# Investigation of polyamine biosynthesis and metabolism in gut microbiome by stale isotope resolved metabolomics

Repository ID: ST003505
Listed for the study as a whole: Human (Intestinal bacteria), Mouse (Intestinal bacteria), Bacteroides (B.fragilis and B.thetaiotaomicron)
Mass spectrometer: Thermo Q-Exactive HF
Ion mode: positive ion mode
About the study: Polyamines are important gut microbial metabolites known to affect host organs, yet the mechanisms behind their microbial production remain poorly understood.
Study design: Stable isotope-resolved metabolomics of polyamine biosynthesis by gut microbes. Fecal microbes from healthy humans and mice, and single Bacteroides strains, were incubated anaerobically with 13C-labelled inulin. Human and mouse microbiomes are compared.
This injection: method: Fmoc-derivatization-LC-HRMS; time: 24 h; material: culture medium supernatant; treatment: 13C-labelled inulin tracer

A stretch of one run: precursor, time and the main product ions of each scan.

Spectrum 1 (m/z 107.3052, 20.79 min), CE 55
# Product m/z | rel. int.
77.735 | 1000
58.227 | 961
50.682 | 833

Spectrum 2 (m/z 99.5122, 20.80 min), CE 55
# Product m/z | rel. int.
87.629 | 1000
82.537 | 774
50.249 | 722

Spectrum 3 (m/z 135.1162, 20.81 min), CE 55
# Product m/z | rel. int.
61.638 | 1000
59.645 | 951
72.950 | 939
65.919 | 920
55.336 | 891

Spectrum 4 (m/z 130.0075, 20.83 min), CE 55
# Product m/z | rel. int.
67.497 | 1000
59.518 | 970

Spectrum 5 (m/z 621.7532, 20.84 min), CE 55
# Product m/z | rel. int.
527.648 | 1000
174.126 | 965
440.429 | 938
297.299 | 931
543.037 | 879

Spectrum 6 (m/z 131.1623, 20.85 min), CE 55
# Product m/z | rel. int.
81.851 | 1000
73.943 | 938
94.017 | 909
56.558 | 857
63.444 | 737

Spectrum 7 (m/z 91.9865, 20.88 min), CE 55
# Product m/z | rel. int.
64.480 | 1000
52.074 | 927
80.185 | 897

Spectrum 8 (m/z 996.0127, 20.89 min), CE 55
# Product m/z | rel. int.
958.291 | 1000
530.342 | 985
707.386 | 962
207.204 | 953
588.929 | 915
960.652 | 910
375.318 | 862
105.062 | 813
129.137 | 784
105.141 | 715

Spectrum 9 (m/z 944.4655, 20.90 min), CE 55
# Product m/z | rel. int.
523.340 | 1000
174.866 | 978
511.201 | 974
85.973 | 828

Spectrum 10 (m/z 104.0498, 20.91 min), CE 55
# Product m/z | rel. int.
72.458 | 1000
76.283 | 924
53.024 | 788
68.162 | 711

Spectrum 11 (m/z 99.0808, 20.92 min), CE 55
# Product m/z | rel. int.
93.793 | 1000
59.170 | 987
60.541 | 979
55.374 | 947
55.835 | 887
54.490 | 816

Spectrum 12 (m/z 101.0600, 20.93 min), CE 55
# Product m/z | rel. int.
78.082 | 1000
70.075 | 990
89.996 | 896
70.909 | 889
52.913 | 889
86.001 | 871
72.083 | 867
57.031 | 866
67.934 | 810
50.055 | 723

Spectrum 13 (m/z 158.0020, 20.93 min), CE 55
# Product m/z | rel. int.
146.623 | 1000
144.567 | 952
106.715 | 932
137.349 | 924
139.631 | 890
83.109 | 854
72.876 | 846
77.559 | 787
79.243 | 787
62.907 | 781

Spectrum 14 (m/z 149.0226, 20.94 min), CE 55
# Product m/z | rel. int.
129.904 | 1000
71.926 | 964
73.660 | 939
112.816 | 919
69.957 | 915

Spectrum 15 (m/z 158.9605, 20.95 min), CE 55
# Product m/z | rel. int.
140.993 | 1000
134.893 | 980
133.168 | 975
96.948 | 932

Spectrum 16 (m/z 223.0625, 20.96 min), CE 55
# Product m/z | rel. int.
109.854 | 1000
183.976 | 917
145.594 | 896
102.667 | 868
122.548 | 857
80.712 | 809
58.372 | 733

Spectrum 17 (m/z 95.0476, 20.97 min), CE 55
# Product m/z | rel. int.
85.281 | 1000
72.082 | 979
85.613 | 946
54.538 | 908
77.403 | 901
51.084 | 822

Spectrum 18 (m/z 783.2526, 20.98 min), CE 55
# Product m/z | rel. int.
370.429 | 1000
424.455 | 732
90.030 | 703
479.485 | 693
64.897 | 642
101.971 | 636

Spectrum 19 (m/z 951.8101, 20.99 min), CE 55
# Product m/z | rel. int.
741.113 | 1000
499.892 | 938
385.287 | 926
339.994 | 860
747.446 | 856

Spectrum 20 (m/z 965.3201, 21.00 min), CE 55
# Product m/z | rel. int.
148.689 | 1000
260.031 | 775
123.242 | 765
82.161 | 738
73.773 | 731
72.466 | 716
89.400 | 700
67.502 | 688

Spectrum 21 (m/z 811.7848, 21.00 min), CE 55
# Product m/z | rel. int.
477.102 | 1000
241.725 | 971
159.082 | 933
173.181 | 856
162.127 | 855
317.144 | 844

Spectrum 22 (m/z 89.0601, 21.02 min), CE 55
# Product m/z | rel. int.
83.623 | 1000

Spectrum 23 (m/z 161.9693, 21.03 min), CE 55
# Product m/z | rel. int.
81.192 | 1000
98.562 | 841
136.620 | 826
75.161 | 750
55.365 | 712
56.818 | 698
73.772 | 697

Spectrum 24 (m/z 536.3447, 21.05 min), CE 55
# Product m/z | rel. int.
408.844 | 1000
484.243 | 986
107.997 | 889
90.005 | 847

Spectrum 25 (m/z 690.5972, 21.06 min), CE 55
# Product m/z | rel. int.
444.469 | 1000
638.731 | 1000
335.808 | 940
74.006 | 939
550.420 | 921
81.991 | 842
57.909 | 694

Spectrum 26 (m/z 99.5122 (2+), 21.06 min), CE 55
# Product m/z | rel. int.
124.407 | 1000
165.504 | 929
82.882 | 872
53.504 | 870
101.110 | 773
91.092 | 771
89.937 | 749
67.564 | 735

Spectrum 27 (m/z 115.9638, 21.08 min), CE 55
# Product m/z | rel. int.
58.953 | 1000
60.724 | 915

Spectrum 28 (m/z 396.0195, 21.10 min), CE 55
# Product m/z | rel. int.
353.677 | 1000
382.816 | 900
297.110 | 772
137.059 | 706

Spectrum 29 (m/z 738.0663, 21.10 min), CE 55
# Product m/z | rel. int.
633.415 | 1000
151.813 | 967
217.101 | 917

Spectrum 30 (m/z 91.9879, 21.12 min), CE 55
# Product m/z | rel. int.
86.239 | 1000
66.606 | 677
50.360 | 657
61.425 | 646

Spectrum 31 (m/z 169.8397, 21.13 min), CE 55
# Product m/z | rel. int.
102.496 | 1000
82.248 | 974
90.919 | 932
144.763 | 914

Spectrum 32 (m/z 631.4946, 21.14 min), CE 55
# Product m/z | rel. int.
57.936 | 1000
201.409 | 965
267.223 | 918
190.628 | 890
69.513 | 846
55.873 | 838
67.820 | 834
190.662 | 834
98.081 | 735
74.281 | 694

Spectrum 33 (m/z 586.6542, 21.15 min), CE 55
# Product m/z | rel. int.
461.364 | 1000
527.132 | 973
211.822 | 820
56.044 | 681

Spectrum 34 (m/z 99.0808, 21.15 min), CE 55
# Product m/z | rel. int.
57.287 | 1000
93.036 | 909
69.599 | 873
68.629 | 790

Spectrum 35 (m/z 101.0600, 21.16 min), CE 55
# Product m/z | rel. int.
58.547 | 1000
60.679 | 990
63.876 | 901
67.643 | 895
57.947 | 885
53.535 | 860
52.235 | 800

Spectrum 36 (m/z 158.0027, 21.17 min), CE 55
# Product m/z | rel. int.
52.753 | 1000
72.711 | 973
110.603 | 950
54.680 | 940
89.848 | 935
86.897 | 901
56.190 | 858

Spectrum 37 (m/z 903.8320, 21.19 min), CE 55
# Product m/z | rel. int.
248.224 | 1000
573.029 | 898
401.267 | 883
76.986 | 793
105.914 | 789

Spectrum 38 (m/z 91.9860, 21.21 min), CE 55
# Product m/z | rel. int.
63.043 | 1000
65.741 | 960
84.599 | 909
69.641 | 907
53.369 | 905
67.985 | 887
89.528 | 837

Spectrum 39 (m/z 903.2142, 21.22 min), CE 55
# Product m/z | rel. int.
153.719 | 1000
97.953 | 873
257.898 | 729

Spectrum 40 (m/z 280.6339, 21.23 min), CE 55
# Product m/z | rel. int.
120.039 | 1000
128.904 | 999
160.833 | 989
197.088 | 956

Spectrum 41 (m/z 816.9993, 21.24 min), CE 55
# Product m/z | rel. int.
667.553 | 1000
115.023 | 931
157.910 | 906
63.024 | 853
64.030 | 815

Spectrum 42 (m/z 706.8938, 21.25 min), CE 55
# Product m/z | rel. int.
540.184 | 1000
360.711 | 991
530.165 | 973
249.741 | 886
75.098 | 851
52.897 | 772

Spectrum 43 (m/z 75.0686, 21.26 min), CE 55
# Product m/z | rel. int.
68.489 | 1000
69.801 | 954
55.190 | 952
65.082 | 901
71.595 | 873
66.716 | 871
54.398 | 863
58.812 | 848
72.785 | 839
72.633 | 834

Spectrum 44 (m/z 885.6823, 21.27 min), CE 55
# Product m/z | rel. int.
862.479 | 1000
196.185 | 941
74.004 | 817
103.949 | 814
381.956 | 801
259.152 | 783

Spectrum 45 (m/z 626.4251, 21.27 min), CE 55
# Product m/z | rel. int.
126.859 | 1000
98.050 | 945
476.796 | 943
484.029 | 913
164.997 | 910
171.005 | 907
102.062 | 906
416.233 | 892

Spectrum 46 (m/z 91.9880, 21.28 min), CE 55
# Product m/z | rel. int.
89.002 | 1000
59.931 | 735
53.039 | 425
57.936 | 221
65.039 | 213
90.001 | 191
61.929 | 122
76.933 | 83
77.039 | 75
81.034 | 48

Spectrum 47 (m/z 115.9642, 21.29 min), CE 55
# Product m/z | rel. int.
97.175 | 1000
64.193 | 887
54.870 | 821
51.275 | 818
64.262 | 777
62.231 | 689

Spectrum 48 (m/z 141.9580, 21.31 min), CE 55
# Product m/z | rel. int.
69.068 | 1000
88.935 | 977
66.355 | 842

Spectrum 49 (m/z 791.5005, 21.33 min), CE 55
# Product m/z | rel. int.
758.455 | 1000
431.781 | 908
196.009 | 853
741.033 | 844
250.799 | 835

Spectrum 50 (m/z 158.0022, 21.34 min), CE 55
# Product m/z | rel. int.
73.575 | 1000
81.949 | 959
140.686 | 932
54.706 | 917
61.919 | 890
51.208 | 885
88.308 | 873
130.485 | 839
69.286 | 808
58.183 | 758

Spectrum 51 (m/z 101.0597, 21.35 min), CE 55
# Product m/z | rel. int.
81.687 | 1000
57.868 | 833

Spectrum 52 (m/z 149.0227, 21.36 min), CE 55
# Product m/z | rel. int.
121.963 | 1000
81.742 | 956
107.363 | 901
107.834 | 873
129.448 | 848
74.107 | 846
64.014 | 797
72.795 | 769

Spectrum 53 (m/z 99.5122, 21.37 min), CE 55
# Product m/z | rel. int.
60.063 | 1000
76.729 | 925

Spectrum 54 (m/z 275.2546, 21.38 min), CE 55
# Product m/z | rel. int.
232.688 | 1000
116.152 | 977
76.785 | 965
86.341 | 964

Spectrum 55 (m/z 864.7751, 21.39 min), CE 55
# Product m/z | rel. int.
784.754 | 1000
307.655 | 896
142.563 | 811
266.404 | 801
89.713 | 746

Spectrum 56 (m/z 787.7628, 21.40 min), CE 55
# Product m/z | rel. int.
603.569 | 1000
178.110 | 964
515.915 | 952
244.774 | 918
555.951 | 903
220.233 | 899
131.020 | 790

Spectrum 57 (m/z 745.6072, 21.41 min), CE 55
# Product m/z | rel. int.
458.770 | 1000
268.153 | 959
168.020 | 954
60.088 | 920
179.216 | 863

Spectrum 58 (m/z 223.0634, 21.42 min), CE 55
# Product m/z | rel. int.
148.941 | 1000
79.049 | 851
157.820 | 791
92.041 | 776
86.108 | 748

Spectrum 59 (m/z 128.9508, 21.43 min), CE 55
# Product m/z | rel. int.
99.755 | 1000
65.650 | 976
92.094 | 969
78.326 | 948
67.636 | 911
54.662 | 900
53.660 | 880

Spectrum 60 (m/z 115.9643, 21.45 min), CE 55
# Product m/z | rel. int.
97.008 | 1000
93.037 | 647
74.938 | 173
75.027 | 152
92.948 | 115
78.998 | 102
57.936 | 88
55.055 | 82
73.930 | 72
75.926 | 55
